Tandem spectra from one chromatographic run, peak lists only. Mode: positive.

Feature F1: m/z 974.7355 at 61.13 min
301.1780	9
323.2561	14
450.3392	9
593.6212	19
602.2893	9
631.8679	20
632.6403	19
649.6342	24
650.7086	55
690.5215	13
703.8469	9
706.5273	10
772.6475	11
802.9866	10
811.6920	7
848.0391	24
851.2830	26
863.6478	12
910.1226	14
913.1949	14
914.5074	10
915.9641	59
919.7942	100
939.9166	17
955.9747	54
956.8579	67
958.1663	7
970.3931	13

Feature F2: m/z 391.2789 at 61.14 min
113.1441	29
121.0973	22
145.0142	10
148.9604	46
165.1653	22
180.2250	23
205.2332	84
278.2532	16
279.3049	100
292.2800	31
301.3041	36

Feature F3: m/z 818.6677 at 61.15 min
184.0252	11
633.5945	48
635.6793	4
695.5496	15
759.5645	100
800.7554	7

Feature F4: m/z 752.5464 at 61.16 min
93.0686	7
95.0842	14
97.0635	9
97.0998	8
107.0840	7
109.0997	11
120.9644	61
121.0994	13
135.1148	12
145.9956	12
149.1302	6
164.0059	100
184.0705	18
185.0740	7
186.0748	6
265.2482	6
307.2949	41
361.2684	24
389.2991	13
392.2870	9
414.2677	7
441.2309	29
445.2628	7
589.5462	30
611.5280	30
629.5392	6
709.5037	91
752.5450	10

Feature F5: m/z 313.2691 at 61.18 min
95.0842	39
97.0998	13
103.0739	7
109.0996	22
111.1154	3
117.0894	3
123.1151	11
131.1048	2
137.1301	4
187.1663	2
221.2227	2
239.2331	5
257.2434	22
313.2688	100

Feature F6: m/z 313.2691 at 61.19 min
83.0945	11
97.1337	5
109.1257	14
123.1658	10
137.1578	11
151.1549	13
221.2389	7
239.2152	72
257.3075	100

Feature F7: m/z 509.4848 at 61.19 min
95.0842	40
97.0998	17
99.1155	14
104.1055	6
109.0995	32
111.1152	13
113.1308	8
117.9942	3
123.1150	17
127.1460	4
128.0076	2
129.9417	2
136.9706	3
137.1301	10
141.1605	3
193.1921	4
211.2021	35
229.2127	10
254.2562	2
269.2433	21
281.2774	4
419.7339	3
422.0725	2
428.0404	3
464.1026	3
478.4019	2
509.4855	100

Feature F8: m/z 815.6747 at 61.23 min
184.0230	100
185.0111	21
186.0486	4
797.6696	14

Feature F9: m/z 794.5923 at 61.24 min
264.2352	9
265.3279	11
612.7000	5
613.6768	14
614.6647	38
632.7916	12
735.6069	100

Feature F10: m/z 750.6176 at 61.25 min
184.0847	100
185.0756	14
186.1544	15
429.3197	5
480.3398	9
566.8258	7
603.5194	8
604.5817	12
616.5106	12
625.8498	5
626.7212	39
627.5983	6
652.5632	5
727.7632	14
732.8658	8
740.1982	4

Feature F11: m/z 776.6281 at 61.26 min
184.0704	100
185.0740	22
186.0746	11
652.5903	9

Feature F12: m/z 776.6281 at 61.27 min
184.0184	100
185.0251	29
186.0145	9
652.6827	72
733.7289	5

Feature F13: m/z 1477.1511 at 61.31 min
96.9630	6
112.1410	6
155.8789	5
168.9163	7
184.0701	100
205.9550	6
207.9933	7
217.1503	7
360.4153	6
410.8319	7
516.2313	6
668.0628	7
709.3571	7
903.7820	7
1262.5038	7
1268.5238	13
1297.1586	14

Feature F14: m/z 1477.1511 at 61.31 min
478.7334	11
601.4941	15
605.6023	17
705.7551	19
706.7568	48
718.7260	79
730.6615	21
732.6514	71
733.7318	24
746.6982	49
747.7051	65
748.6157	43
759.9403	30
760.7728	34
761.7885	62
772.6527	100
773.7573	73
774.7186	11
787.3268	33
788.8323	11
876.6864	16
929.5249	15
941.6418	12
956.7173	30
1132.3281	11
1295.0361	11
1418.7551	12
1461.0385	11

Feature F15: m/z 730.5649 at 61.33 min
294.3113	7
339.2843	100
367.3153	16
392.2867	17

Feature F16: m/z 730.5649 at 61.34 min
339.3231	23
364.2941	15
367.3277	5
392.3322	100
712.6198	15

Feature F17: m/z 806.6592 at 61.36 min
91.0531	13
93.0685	9
95.0842	14
105.0683	14
107.0843	14
109.0996	10
119.0839	20
121.0994	14
129.0529	14
131.0834	11
133.0990	13
135.1150	7
145.0981	9
146.9801	6
147.1142	8
157.0994	6
184.0703	97
185.0741	11
185.1294	6
186.0751	6
203.1761	22
269.2209	11
294.3098	8
348.3575	26
361.2686	100
389.2993	10
415.3144	28
446.3320	47

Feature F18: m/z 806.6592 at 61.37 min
361.3323	14
392.2963	20
415.3370	5
418.4042	5
446.3175	100
665.6381	19
763.6619	5
788.7101	23

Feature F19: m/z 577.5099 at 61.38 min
93.0686	4
95.0843	47
97.0999	22
107.0841	4
109.0997	34
111.1152	9
121.0994	15
123.1151	18
125.1305	3
135.1148	14
137.1304	8
149.1302	8
151.1457	5
163.1455	3
165.1613	4
221.2230	3
239.2331	12
247.2383	7
265.2486	20
577.5101	100

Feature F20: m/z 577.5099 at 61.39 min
135.0761	5
149.1481	6
165.0778	5
221.2411	7
239.1989	43
247.2397	15
265.2806	100
313.3217	21
321.3299	29
503.5887	11

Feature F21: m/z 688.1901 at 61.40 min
149.0426	62
151.0392	28
221.0809	38
222.0814	17
223.0770	32
225.0396	32
226.0392	14
227.0358	29
239.0914	15
285.0054	14
287.0023	27
301.0543	15
341.0117	23
342.0124	23
343.0104	70
344.0110	29
345.0099	24
355.0642	16
356.0658	19
357.0627	52
358.0624	22
359.0256	34
360.0234	41
361.0209	100
362.0211	44
363.0189	43
431.0793	21
433.0772	16

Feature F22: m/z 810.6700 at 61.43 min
146.9795	15
184.0704	100
605.5413	4
627.5858	11

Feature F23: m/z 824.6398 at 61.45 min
184.0231	100
765.7040	7

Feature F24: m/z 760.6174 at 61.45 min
184.0548	100

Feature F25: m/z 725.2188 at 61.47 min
292.3288	18
313.3464	79
514.8973	20
541.8754	31
578.7695	36
581.5637	22
601.8416	20
604.9396	69
681.6509	70
707.4738	100

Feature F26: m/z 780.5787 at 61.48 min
91.0530	13
93.0685	10
95.0841	11
105.0683	10
107.0841	8
109.0998	5
117.0685	8
119.0839	14
121.0995	11
129.0527	10
131.0835	9
133.0995	14
135.1151	5
147.1141	5
157.0988	7
161.1305	7
163.1454	5
164.0059	8
171.1150	6
184.0705	9
203.1758	19
269.2223	8
322.3422	32
361.2683	100
389.2993	48
392.2876	8
420.3170	35
737.5258	6

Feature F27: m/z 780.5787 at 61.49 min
361.2635	19
389.3182	8
392.3000	23
420.3301	100
721.5410	6
737.6990	9
762.5941	26

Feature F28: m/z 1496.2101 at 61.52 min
746.6818	10
747.7589	12
748.7175	100
749.7239	16
762.7218	15
775.7182	4
931.7913	9

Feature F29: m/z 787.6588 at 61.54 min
184.0135	100
185.0443	6
522.2754	8
664.0103	13
728.5339	34
729.8575	5
769.6471	14

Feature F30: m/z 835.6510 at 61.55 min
146.9796	11
652.5908	100
776.5810	37
835.6561	4

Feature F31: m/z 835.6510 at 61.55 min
652.7389	5
776.6584	100

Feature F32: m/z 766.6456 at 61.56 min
184.0705	5
252.2650	12
264.2647	100
282.2750	12

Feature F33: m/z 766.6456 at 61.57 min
264.1999	51
574.5988	5
586.6099	100
588.6102	15
604.6125	33

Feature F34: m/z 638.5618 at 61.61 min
283.2589	100
311.2896	97

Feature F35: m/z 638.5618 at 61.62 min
283.2011	76
311.2532	100
582.3057	5
620.7238	12

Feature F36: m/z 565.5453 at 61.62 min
95.0843	27
97.0997	10
109.0995	16
111.1154	5
123.1151	9
137.1304	4
267.2644	9
281.2911	17
282.2745	100
299.3011	10
309.3217	18
310.3055	98
327.3320	10

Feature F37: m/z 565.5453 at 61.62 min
123.1080	8
127.0475	24
141.1314	20
155.2045	31
165.1461	5
169.1515	19
179.1385	6
183.2086	20
211.2672	5
297.3305	72
309.3454	100
336.1198	7
509.2949	5
537.4078	8
558.1545	5

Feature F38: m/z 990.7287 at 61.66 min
234.2825	3
297.9118	6
386.1086	4
388.1153	16
389.9653	5
426.0896	22
534.3042	17
566.7788	5
583.5021	6
601.5800	4
616.3385	5
670.0510	4
733.6024	10
793.6508	6
807.4891	7
822.6866	8
828.9393	11
877.7068	12
931.6807	5
932.6387	20
933.6586	11
934.5309	17
957.2761	4
965.6112	5
972.0117	39
972.7549	11
973.7755	9
990.7263	100

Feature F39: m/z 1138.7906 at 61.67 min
390.0912	33
515.0696	23
524.1583	13
533.3654	15
548.1389	28
561.1882	25
607.5067	21
612.5175	29
652.7030	13
655.4561	58
691.6665	94
696.3922	19
747.7007	14
778.5823	30
784.7100	16
857.1311	31
858.6361	17
966.7390	22
975.6721	5
1010.5929	12
1014.6372	46
1046.7184	18
1100.5083	46
1109.9490	25
1121.0277	100
1121.6472	40
1128.6493	12

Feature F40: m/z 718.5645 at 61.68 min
184.1143	100
257.2821	12
360.2880	13
367.4479	24
378.4612	20
478.1047	23
535.4724	14
549.7498	10
561.4766	26
564.6365	28
618.9058	22
644.3146	25
698.0686	30
715.0380	26

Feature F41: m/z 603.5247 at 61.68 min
93.0686	12
95.0842	65
97.0636	3
97.0998	36
99.0791	3
107.0840	12
109.0996	47
111.0790	4
111.1152	18
121.0994	41
123.1151	19
125.0942	4
125.1306	4
135.1148	41
137.1304	7
139.1097	4
149.1302	23
151.1458	8
153.1252	4
163.1457	10
165.1612	7
177.1608	5
191.1760	3
247.2382	17
264.2644	8
265.2487	37
529.4882	3
603.5251	100

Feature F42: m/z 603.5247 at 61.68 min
135.0448	2
149.0908	2
177.1249	2
223.2134	2
245.2412	2
247.2435	9
265.2218	43
321.3193	13
339.3088	12
341.2962	3
529.4745	12
585.3872	2
586.6441	2
603.5336	100

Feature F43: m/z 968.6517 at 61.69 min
282.2244	20
295.2164	17
326.1269	9
511.9673	41
519.3547	51
591.5771	49
605.4879	35
626.5515	73
628.8838	17
644.5339	34
645.7520	8
648.5112	34
653.5681	40
686.6624	79
763.7997	50
768.7865	63
814.6514	34
838.4514	34
847.6720	100
891.7181	25
907.8999	61
908.8788	42
950.3656	42
950.9714	45
959.6130	18

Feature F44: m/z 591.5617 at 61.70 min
93.0683	12
95.0843	100
97.0998	83
99.1156	15
107.0843	18
109.0997	66
111.1152	45
113.1310	10
121.0994	49
123.1152	30
125.1310	9
127.1466	9
135.1146	43
137.1306	19
149.1304	28
163.1457	13
191.1759	8
247.2381	21
265.2480	27
293.2797	22
308.2947	8
320.1547	6
323.2886	20
327.0493	8
351.3213	10
430.9486	10
586.3511	6
591.5649	43

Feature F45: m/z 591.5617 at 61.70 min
113.0533	30
141.0227	26
183.1051	70
197.1949	21
225.1386	23
226.2669	20
251.2000	17
253.3182	54
266.2779	20
267.2665	19
281.2607	100
291.2370	37
293.2811	49
309.1633	62
310.3538	19
317.7322	18
321.2805	24
335.3757	65
341.3543	20
423.4793	13
535.5090	15
536.3898	18
545.3699	27
550.3282	19
573.2917	44
574.3893	19
575.3990	18
580.3674	13

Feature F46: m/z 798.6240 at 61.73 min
184.0111	82
591.7151	5
615.6248	5
616.6887	11
618.5500	31
620.8060	6
635.8389	10
636.6968	21
738.6901	22
739.6306	100

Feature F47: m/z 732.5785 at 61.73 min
95.0843	5
97.0997	5
184.0701	100
265.2484	4
308.2899	9
339.2838	23
340.2871	33
341.2904	20
368.3171	6
393.2882	4
591.5611	43

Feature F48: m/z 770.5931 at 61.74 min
184.1510	9
291.2740	4
565.5693	4
711.6332	100

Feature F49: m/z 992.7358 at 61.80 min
309.3811	5
326.3896	4
328.8967	9
329.9799	10
330.9724	13
388.0738	17
389.0367	15
390.0207	14
578.6167	4
597.5231	6
809.6183	10
892.7814	5
915.9271	9
932.6912	22
933.5673	100
934.5682	49
948.7074	4
960.8041	5
974.0363	21
974.8956	28
983.0496	10
983.8821	8

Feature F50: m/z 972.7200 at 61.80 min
252.2648	22
264.2644	100
282.2747	9
384.3778	4
618.6094	5
630.6082	20
632.6238	8
648.6186	6

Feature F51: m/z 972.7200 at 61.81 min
384.3839	4
618.6921	8
630.6758	100
632.7007	10
648.6931	86
792.7129	5
810.7131	34

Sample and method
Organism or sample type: Homo sapiens
Instrument: LTQ Orbitrap Velos
Sample: treatment: pandemic H1N1 influenza virus (Cal04); method: lipidomics LC-MS/MS, positive mode, C18 column, LTQ Orbitrap Velos; strain: Calu-3; material: cultured lung cells, lipid extract; time: 48 h; extract: MPLEx chloroform/methanol, organic phase (lipids)
Title: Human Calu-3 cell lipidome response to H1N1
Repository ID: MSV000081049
